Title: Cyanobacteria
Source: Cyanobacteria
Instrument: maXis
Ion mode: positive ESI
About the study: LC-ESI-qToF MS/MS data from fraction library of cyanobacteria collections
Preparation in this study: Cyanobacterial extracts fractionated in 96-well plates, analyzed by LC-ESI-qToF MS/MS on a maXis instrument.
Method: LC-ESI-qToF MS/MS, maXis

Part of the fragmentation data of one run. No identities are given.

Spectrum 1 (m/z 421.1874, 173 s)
133.0997 6
156.0891 6
163.1099 8
173.1037 6
205.1315 10
206.1338 5
239.0674 5
241.1038 100
242.1054 12
271.0926 5
279.0825 7
293.1324 5
304.0820 5
341.1125 5
365.3514 5
391.6807 5
405.1949 8
419.2005 6

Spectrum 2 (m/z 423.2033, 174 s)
171.0986 9
176.0594 10
199.0411 9
205.1284 18
241.0440 9
241.1044 100
242.1065 11
263.1264 17
275.0986 10
277.0648 9
295.1190 9
326.1412 10
349.2032 9
351.1398 10
389.2308 11
403.2037 10
421.1529 11
421.1684 10

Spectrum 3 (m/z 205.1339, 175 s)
93.1186 4
110.0161 4
115.0745 3
116.0609 4
134.9845 4
145.9289 4
154.0549 4
157.0753 5
159.0495 4
160.1104 4
161.0635 4
162.9751 5
171.0387 4
175.0499 4
178.1205 37
179.1221 6
203.0679 4
205.1309 100

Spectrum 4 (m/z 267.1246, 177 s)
105.0684 20
131.0914 24
135.1163 22
143.0891 40
147.0843 22
149.1002 21
169.1517 20
181.0964 21
191.0701 38
203.1473 21
210.0843 26
226.1055 20
227.0341 21
228.1300 21
233.1602 21
246.0974 21
247.1326 36
265.1430 100

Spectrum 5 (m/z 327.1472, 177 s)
144.1025 54
167.1053 57
189.1599 57
213.0783 80
217.1230 53
219.0952 53
222.0776 54
251.1211 56
253.0202 52
253.0455 57
253.0677 68
261.1861 60
270.1583 53
278.1590 70
280.1941 71
285.2806 55
318.1187 54
325.1600 100

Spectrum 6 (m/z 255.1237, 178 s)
91.0522 54
101.9512 51
123.0828 59
149.1294 51
164.0809 59
174.0319 50
176.0699 53
179.1066 48
184.0328 100
189.1003 47
196.9576 49
235.0961 50
235.1266 79
236.0216 49
237.1298 50
238.0637 51
253.1021 64
253.1564 60

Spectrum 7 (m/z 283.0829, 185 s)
105.0694 7
132.0503 7
139.1130 6
170.0746 7
205.1174 7
208.1457 7
221.0943 7
223.1468 8
235.1818 9
239.0877 35
240.0887 7
249.1445 7
255.0951 9
263.1197 8
281.0987 16
281.1349 100
281.2080 7
283.0799 52

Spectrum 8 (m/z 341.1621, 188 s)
126.0638 42
149.0492 47
151.0737 42
175.0758 52
183.0810 40
192.0973 43
227.0956 62
231.1744 57
232.0818 44
233.1199 50
235.0992 45
237.1098 100
261.1116 49
272.2198 42
298.1284 43
303.1458 40
305.1817 43
338.8712 43

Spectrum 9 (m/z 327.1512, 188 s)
109.0996 47
145.1055 50
151.0825 49
164.0783 48
165.0843 45
198.0540 51
211.0373 45
218.0948 52
224.0971 52
230.0549 53
248.1812 45
261.1122 44
269.1120 100
270.1484 48
279.1524 44
307.2608 59
309.1595 56
325.2031 48

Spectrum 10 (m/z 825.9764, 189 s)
146.1069 10
149.0978 11
181.1232 15
219.1041 10
251.1261 11
277.1509 15
329.1817 12
331.1888 13
336.8994 14
351.2219 10
371.1719 11
447.2306 11
459.1397 11
481.2464 13
485.2057 11
581.9288 13
739.3824 11
825.9665 100

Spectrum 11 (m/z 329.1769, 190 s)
113.0596 26
123.0873 27
135.0835 30
139.0402 27
157.1028 27
173.0933 29
187.1112 29
190.0863 26
197.0806 26
205.1465 26
217.1063 25
231.0704 31
257.1589 27
271.1337 47
273.1105 42
327.0872 34
327.1462 100
327.2288 40

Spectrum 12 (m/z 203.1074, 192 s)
99.0820 13
105.0693 16
123.0828 12
129.0713 10
137.0945 10
139.0073 10
143.9952 11
147.0538 11
155.0515 11
158.0471 11
160.0550 11
165.0791 11
174.0777 10
180.0507 11
182.0752 11
191.0533 11
201.0669 10
203.1036 100
